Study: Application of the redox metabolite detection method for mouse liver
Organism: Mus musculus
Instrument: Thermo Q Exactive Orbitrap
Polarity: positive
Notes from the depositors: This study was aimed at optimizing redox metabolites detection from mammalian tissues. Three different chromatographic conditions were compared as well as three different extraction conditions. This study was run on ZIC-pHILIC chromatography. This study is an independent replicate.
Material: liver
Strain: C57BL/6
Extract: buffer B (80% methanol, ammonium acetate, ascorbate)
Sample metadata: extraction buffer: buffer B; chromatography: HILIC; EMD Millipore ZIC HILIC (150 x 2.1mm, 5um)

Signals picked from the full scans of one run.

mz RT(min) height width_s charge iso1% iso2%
74.096 0.07 8.2e7 9 - - -
102.128 0.14 1.6e6 9 - - -
74.096 0.22 6.5e7 8 - - -
102.128 0.27 1.4e6 8 - - -
74.096 0.32 5.9e7 17 - - -
139.123 0.37 7.4e5 23 - - -
102.128 0.39 1.2e6 32 - - -
114.091 0.49 8.9e5 117 - - -
74.096 0.52 4.3e7 9 - - -
130.159 0.67 3.1e6 32 - - -
74.096 0.87 3.6e7 15 - - -
130.159 0.87 3.3e6 8 - - -
74.096 1.07 2.7e7 8 - - -
74.096 1.12 2.8e7 6 - - -
130.159 1.12 3.9e6 41 - - -
74.096 1.35 2.4e7 12 - - -
74.096 1.42 2.0e7 33 - - -
74.098 1.50 2.7e5 45 - - -
577.518 1.75 7.6e5 6 1 37 -
385.273 1.75 5.2e5 8 1 29 -
339.289 1.75 4.3e5 7 - - -
932.620 1.75 3.5e5 7 1 56 -
89.616 1.75 3.3e5 9 - - -
84.283 1.75 3.3e5 18 - - -
603.534 1.75 3.2e5 9 1 50 -
912.572 1.75 2.9e5 6 - - -
885.545 1.75 2.8e5 7 1 47 -
884.541 1.75 2.6e5 9 - - -
86.949 1.75 2.2e5 15 - - -
749.531 1.75 2.1e5 7 - - -
909.545 1.75 1.9e5 6 - - -
627.533 1.77 4.4e6 7 1 45 11
904.589 1.77 3.6e6 9 1 52 21
836.542 1.77 2.1e6 7 1 54 28
812.543 1.77 2.0e6 7 1 48 19
887.563 1.77 1.4e6 9 1 47 21
599.503 1.77 1.0e6 7 1 35 -
808.511 1.77 8.1e5 9 1 51 -
610.539 1.77 7.4e5 10 1 36 -
876.557 1.77 7.3e5 9 1 52 28
636.555 1.77 7.3e5 7 1 43 -
658.540 1.77 6.2e5 7 1 59 -
634.539 1.77 6.0e5 9 1 44 -
784.511 1.77 5.7e5 7 1 37 17
638.570 1.77 4.8e5 9 1 34 -
902.574 1.77 4.3e5 6 1 43 -
625.518 1.77 4.1e5 9 1 44 -
575.502 1.77 4.0e5 9 1 52 -
662.571 1.77 3.9e5 7 1 36 -
810.524 1.77 3.6e5 7 1 42 -
859.531 1.77 3.5e5 7 1 63 -
902.393 1.77 3.5e5 6 - - -
237.196 1.77 3.3e5 91 - - -
608.524 1.77 3.3e5 9 1 32 -
601.519 1.77 3.2e5 9 1 53 -
684.554 1.77 3.1e5 9 - - -
337.273 1.77 2.9e5 7 - - -
930.424 1.77 2.9e5 7 1 62 -
686.570 1.77 2.8e5 6 - - -
885.366 1.77 2.7e5 6 - - -
660.554 1.77 2.3e5 7 - - -
664.587 1.77 2.1e5 7 - - -
612.554 1.77 1.9e5 9 - - -
834.526 1.77 1.7e5 7 - - -
790.534 1.80 1.9e6 12 1 48 -
854.567 1.80 4.5e5 13 1 57 -
531.407 1.80 3.3e5 9 1 27 -
682.539 1.80 2.0e5 9 - - -
764.520 1.82 8.8e6 15 1 42 -
832.583 1.82 6.9e6 15 1 57 -
768.552 1.82 4.0e6 19 1 42 16
740.521 1.82 3.3e6 15 1 50 29
766.534 1.82 3.3e6 13 1 47 -
830.568 1.82 2.0e6 13 1 53 -
792.550 1.82 1.7e6 16 1 44 28
738.506 1.82 7.3e5 13 1 38 -
796.582 1.82 6.4e5 16 1 48 -
762.506 1.82 5.1e5 13 1 37 -
87.398 1.82 4.8e5 6 - - -
84.946 1.82 2.6e5 12 - - -
125.000 1.82 2.3e5 22 - - -
822.596 1.82 2.3e5 12 - - -
90.176 1.82 2.2e5 16 - - -
818.565 1.82 2.2e5 15 - - -
84.945 1.82 2.2e5 10 - - -
610.183 1.82 1.9e5 19 1 58 -
92.507 1.82 1.8e5 10 - - -
806.568 1.85 5.8e7 15 1 50 28
782.567 1.85 4.7e7 15 1 49 -
810.599 1.85 1.7e7 21 1 48 24
834.599 1.85 1.1e7 16 1 53 21
804.552 1.85 2.3e6 15 1 57 -
89.618 1.85 1.8e6 15 - - -
89.617 1.85 1.7e6 15 - - -
86.950 1.85 1.3e6 15 - - -
716.521 1.85 1.3e6 16 1 47 17
772.583 1.85 9.7e5 15 1 47 -
89.730 1.85 8.8e5 15 - - -
89.728 1.85 8.3e5 15 - - -
87.063 1.85 6.8e5 15 - - -
814.626 1.85 6.3e5 25 - - -
87.398 1.85 6.0e5 19 - - -
87.061 1.85 5.9e5 13 - - -
820.583 1.85 4.9e5 15 1 50 -
89.842 1.85 3.3e5 16 - - -
84.507 1.85 3.1e5 16 - - -
87.509 1.85 2.6e5 19 - - -
87.174 1.85 2.5e5 18 - - -
714.505 1.85 2.4e5 12 1 63 -
89.840 1.85 2.1e5 15 - - -
759.499 1.85 2.0e5 16 - - -
92.509 1.85 1.9e5 12 - - -
87.285 1.85 1.9e5 15 - - -
84.059 1.85 1.8e5 15 - - -
858.596 1.85 1.7e5 15 - - -
784.582 1.87 2.2e7 16 1 43 -
780.552 1.87 6.2e6 15 1 45 -
754.537 1.87 4.7e5 15 1 43 -
778.536 1.87 4.1e5 16 1 54 -
87.511 1.87 3.1e5 24 - - -
788.542 1.87 2.8e5 15 1 50 -
87.173 1.87 2.1e5 15 - - -
90.178 1.87 2.1e5 21 - - -
92.731 1.87 2.0e5 16 - - -
86.728 1.87 1.7e5 13 - - -
758.567 1.90 8.9e7 18 1 46 -
786.598 1.90 2.4e7 21 1 47 17
756.552 1.90 7.4e6 15 1 48 -
732.552 1.90 4.4e6 19 1 44 -
84.285 1.90 3.0e6 18 - - -
734.568 1.90 2.6e6 24 1 44 13
84.283 1.90 2.5e6 18 - - -
86.952 1.90 1.5e6 15 - - -
84.396 1.90 1.3e6 18 - - -
84.395 1.90 1.1e6 12 - - -
184.073 1.90 1.0e6 21 1 7 -
744.553 1.90 8.8e5 19 1 49 -
730.537 1.90 8.0e5 16 1 47 -
87.175 1.90 5.3e5 18 - - -
269.226 1.90 3.5e5 31 - - -
794.601 1.90 3.3e5 21 1 45 -
806.647 1.90 3.1e5 15 1 61 -
782.643 1.90 2.9e5 18 - - -
828.550 1.90 2.5e5 22 1 80 -
87.287 1.90 2.5e5 15 - - -
768.588 1.90 2.5e5 12 1 60 -
860.613 1.90 2.4e5 15 1 50 -
84.061 1.90 2.2e5 15 - - -
746.604 1.90 2.0e5 25 - - -
856.578 1.90 2.0e5 13 - - -
760.581 1.92 4.0e7 19 1 40 10
393.285 1.92 2.9e6 10 1 24 -
449.348 1.92 2.1e6 13 1 29 -
421.317 1.92 1.2e6 12 1 23 -
376.258 1.92 1.1e6 10 1 24 -
84.509 1.92 9.9e5 25 - - -
746.567 1.92 6.9e5 19 1 44 -
90.066 1.92 4.7e5 21 - - -
84.620 1.92 4.6e5 21 - - -
84.507 1.92 4.4e5 25 - - -
90.065 1.92 3.8e5 18 - - -
84.619 1.92 3.4e5 19 - - -
815.633 1.92 2.8e5 15 1 34 -
369.351 1.92 2.8e5 15 1 34 -
798.596 1.92 2.4e5 18 - - -
785.650 1.92 2.4e5 34 - - -
706.537 1.92 2.1e5 12 1 41 -
772.547 1.92 2.1e5 12 1 55 -
800.614 1.92 1.9e5 25 - - -
304.175 1.95 2.1e5 16 - - -
759.629 1.95 2.0e5 25 1 77 -
839.632 1.95 1.9e5 15 - - -
703.573 1.97 1.8e6 24 1 45 12
813.681 1.97 6.5e5 42 1 53 -
811.665 1.97 1.8e5 28 - - -
526.293 2.00 2.8e5 13 - - -
621.302 2.00 1.9e5 16 - - -
583.323 2.00 1.8e5 15 - - -
568.339 2.05 1.0e6 15 1 30 -
546.355 2.05 4.4e5 15 1 32 -
502.292 2.05 3.8e5 16 1 24 -
454.388 2.05 3.4e5 18 1 30 -
361.273 2.05 2.0e5 13 - - -
524.371 2.07 9.1e6 16 1 28 6
520.340 2.07 3.8e6 15 1 28 -
544.340 2.07 1.5e6 15 1 31 -
482.324 2.07 8.1e5 19 1 26 -
426.357 2.07 6.4e5 15 1 35 -
428.373 2.07 5.4e5 15 1 31 -
480.308 2.07 4.2e5 16 1 29 -
510.355 2.07 2.4e5 16 1 52 -
552.402 2.07 2.1e5 13 1 38 -
731.605 2.07 1.9e5 25 - - -
522.355 2.10 3.0e6 15 1 29 -
228.195 2.10 3.0e5 40 - - -
424.342 2.10 2.2e5 10 - - -
236.084 2.10 2.0e5 10 - - -
454.292 2.12 1.1e6 15 1 27 -
464.282 2.12 2.3e5 13 - - -
500.304 2.12 2.1e5 13 - - -
74.098 2.12 1.7e5 7 - - -
496.339 2.15 1.9e7 16 1 27 4
125.015 2.15 2.6e6 6 - - -
400.341 2.15 6.2e5 15 1 24 -
494.324 2.15 4.1e5 16 1 32 -
113.060 2.15 2.0e5 10 - - -
235.090 2.17 8.0e5 10 - - -
518.321 2.17 3.3e5 18 1 41 -
252.078 2.17 3.0e5 12 - - -
240.083 2.17 2.7e5 9 - - -
222.086 2.17 2.3e5 16 - - -
238.099 2.20 1.8e8 13 1 14 32
239.097 2.20 7.8e5 13 - - -
75.100 2.20 7.5e5 99 - - -
220.088 2.20 7.4e5 13 - - -
240.091 2.20 6.7e5 12 1 28 -
414.131 2.20 5.7e5 12 1 26 42
787.664 2.20 4.6e5 40 1 58 -
226.180 2.22 2.8e5 9 - - -
382.295 2.22 2.3e5 9 - - -
238.089 2.25 1.3e6 15 - - -
244.190 2.25 2.0e5 10 - - -
189.046 2.27 3.1e5 18 - - -
516.299 2.27 2.5e5 10 - - -
300.289 2.27 2.2e5 22 - - -
480.278 2.27 2.1e5 15 - - -
224.083 2.30 9.1e7 12 1 13 32
207.057 2.30 1.6e7 13 1 13 29
125.015 2.30 6.6e6 13 1 7 32
179.062 2.30 3.9e6 13 1 11 31
222.068 2.30 1.0e6 12 1 17 41
533.325 2.30 8.6e5 12 1 31 -
206.073 2.30 4.1e5 12 - - -
226.076 2.30 3.7e5 13 - - -
225.081 2.30 3.6e5 12 - - -
163.031 2.30 3.5e5 16 - - -
166.042 2.30 3.1e5 18 - - -
115.054 2.30 2.1e5 13 - - -
226.069 2.30 1.9e5 10 - - -
165.010 2.30 1.9e5 16 - - -
498.288 2.30 1.9e5 12 - - -
165.047 2.30 1.8e5 16 - - -
400.115 2.32 9.9e5 10 1 22 29
223.052 2.35 6.7e5 16 1 19 31
74.096 2.37 1.4e7 9 - - -
254.094 2.37 3.3e6 16 1 14 32
253.100 2.37 6.6e5 10 1 13 71
230.066 2.37 4.2e5 9 - - -
251.085 2.37 2.8e5 10 - - -
218.066 2.39 7.8e5 9 - - -
281.134 2.39 3.8e5 9 - - -
74.096 2.44 1.4e7 16 - - -
416.110 2.44 2.8e6 6 1 20 29
430.126 2.44 6.8e5 7 - - -
222.097 2.44 3.4e5 7 - - -
314.232 2.44 2.1e5 7 - - -
231.170 2.44 1.8e5 7 - - -
414.131 2.47 1.9e6 6 1 21 29
192.159 2.47 6.1e5 9 - - -
288.216 2.47 5.8e5 7 - - -
239.148 2.47 5.0e5 6 - - -
284.196 2.47 3.3e5 15 - - -
242.066 2.47 2.4e5 9 - - -
205.041 2.49 2.1e5 15 - - -
240.078 2.52 8.7e6 19 1 13 32
796.524 2.52 2.1e5 31 1 48 -
209.073 2.52 2.1e5 18 - - -
195.057 2.57 3.1e5 12 1 20 30
254.058 2.57 2.3e5 20 - - -
195.123 2.59 1.3e6 15 1 13 -
237.105 2.59 1.3e6 25 - - -
240.180 2.59 2.2e5 17 - - -
221.110 2.62 2.9e7 18 1 12 4
222.109 2.62 2.0e5 18 - - -
242.094 2.69 2.4e5 23 - - -
199.071 2.69 1.7e5 14 - - -
74.096 2.72 1.2e7 15 - - -
407.269 2.72 2.8e5 316 - - -
238.063 2.74 8.6e5 20 1 12 34
127.050 2.85 2.8e5 12 - - -
74.096 2.87 9.9e6 6 - - -
151.096 2.87 1.3e6 14 1 7 -
168.123 2.87 3.2e5 12 - - -
260.185 2.92 1.5e6 18 1 13 -
130.159 2.92 1.4e6 41 - - -
400.115 2.92 1.3e6 20 1 20 29
430.126 2.95 6.2e5 33 1 20 30
74.096 3.10 1.0e7 14 - - -
155.081 3.15 3.2e5 15 - - -
464.373 3.15 2.7e5 276 - - -
124.059 3.20 4.1e6 14 1 3 -
123.051 3.20 3.4e5 14 - - -
123.055 3.22 6.2e7 14 1 7 -
416.110 3.22 1.2e6 23 1 19 29
124.052 3.22 4.3e5 14 - - -
148.043 3.25 4.4e5 15 - - -
123.060 3.25 4.0e5 14 - - -
128.953 3.25 2.5e5 84 - - -
153.066 3.27 7.3e5 17 1 6 -
123.058 3.27 7.1e5 11 - - -
123.061 3.27 3.8e5 11 - - -
246.170 3.30 9.5e5 18 1 12 -
114.091 3.30 7.2e5 157 - - -
192.087 3.37 1.2e6 15 1 10 -
74.096 3.40 9.1e6 38 - - -
250.093 3.40 3.8e6 15 1 11 -
136.062 3.40 2.0e5 23 - - -
354.156 3.60 4.1e5 12 1 16 -
300.091 3.60 1.7e5 17 - - -
185.092 3.65 3.7e6 18 1 8 1
239.175 3.65 2.8e5 21 1 18 -
413.137 3.65 2.7e5 24 1 18 -
167.081 3.65 2.3e5 18 - - -
207.074 3.67 4.4e5 20 1 10 -
230.987 3.67 2.6e5 18 - - -
902.816 3.67 2.4e5 182 - - -
113.071 3.77 1.2e6 17 1 8 -
232.154 3.90 1.3e7 21 1 12 1
150.112 3.93 3.0e5 20 - - -
74.096 3.95 6.2e6 8 - - -
172.097 4.03 1.9e5 24 - - -
74.096 4.13 6.7e6 6 - - -
276.180 4.13 2.2e5 21 - - -
268.104 4.15 1.8e6 20 1 11 -
74.096 4.18 6.7e6 11 - - -
217.118 4.18 1.8e5 23 - - -
311.164 4.23 3.3e5 377 - - -
146.980 4.23 2.7e5 184 - - -
130.159 4.25 1.4e6 97 - - -
220.118 4.25 1.2e6 21 1 11 -
180.087 4.25 4.9e5 33 - - -
572.488 4.25 3.4e5 235 - - -
876.800 4.25 1.9e5 185 - - -
930.848 4.25 1.8e5 158 - - -
74.096 4.35 6.5e6 14 - - -
144.982 4.35 5.4e5 244 - - -
157.170 4.35 2.5e5 60 - - -
904.831 4.35 2.2e5 152 1 53 -
143.082 4.43 2.0e5 18 - - -
136.062 4.50 5.6e5 21 1 7 -
217.082 4.53 3.4e5 20 1 9 -
74.096 4.68 6.7e6 29 - - -
416.110 4.68 2.9e5 24 1 17 28
218.139 4.76 3.1e6 21 1 11 -
114.066 4.76 5.7e5 18 - - -
141.066 4.81 7.3e5 21 1 7 -
166.086 4.86 5.3e6 12 1 10 -
413.137 4.86 4.7e5 24 1 22 -
120.081 4.91 3.4e6 20 1 9 -
176.113 4.91 1.2e6 20 - - -
129.105 4.91 5.1e5 20 - - -
201.087 4.91 2.1e5 39 - - -
74.097 4.93 5.2e6 8 - - -
158.118 4.98 3.2e6 15 1 9 -
276.180 5.06 4.5e5 21 - - -
130.159 5.13 1.3e6 47 - - -
137.046 5.16 6.8e6 9 - - -
74.096 5.16 5.7e6 11 - - -
137.046 5.23 8.4e6 12 1 6 -
182.104 5.26 4.8e5 21 1 9 -
132.102 5.31 7.0e5 6 - - -
159.028 5.33 7.3e5 23 1 7 -
175.002 5.33 2.5e5 24 - - -
74.096 5.36 4.9e6 8 - - -
173.092 5.43 1.8e5 20 - - -
132.102 5.51 3.6e6 11 1 6 -
262.165 5.53 3.1e5 24 1 15 -
86.096 5.56 1.0e6 23 1 5 -
144.102 5.59 5.8e6 20 1 8 1
130.159 5.59 1.2e6 6 - - -
139.119 5.59 4.7e5 23 - - -
124.087 5.59 3.0e5 32 - - -
198.087 5.74 1.4e6 18 1 9 -
130.159 5.74 1.4e6 30 - - -
162.076 5.74 9.8e5 21 1 7 -
219.097 5.74 2.4e5 18 - - -
74.096 5.76 6.5e6 8 - - -
137.046 5.84 9.1e6 11 - - -
204.123 5.89 5.7e7 21 1 10 1
314.145 5.89 4.5e5 22 - - -
85.028 5.89 2.3e5 12 - - -
204.133 5.94 2.9e5 13 1 21 -
291.070 5.96 3.5e6 22 1 11 3
269.088 5.96 3.2e6 21 1 11 3
307.043 5.96 2.2e6 22 1 11 7
118.081 5.96 7.1e5 12 - - -
138.049 5.96 6.7e5 24 - - -
359.103 5.96 3.1e5 21 1 20 -
132.102 5.99 2.4e6 13 - - -
118.079 5.99 2.9e5 6 - - -
138.043 5.99 1.8e5 21 - - -
114.091 6.01 7.4e5 28 - - -
238.099 6.01 4.4e5 6 - - -
240.096 6.01 2.0e5 6 - - -
74.096 6.09 4.7e6 10 - - -
118.086 6.11 1.4e8 18 1 0 -
119.089 6.11 8.4e6 18 1 3 -
235.165 6.11 4.7e5 13 1 15 -
257.147 6.11 2.5e5 15 - - -
140.068 6.11 1.8e5 18 - - -
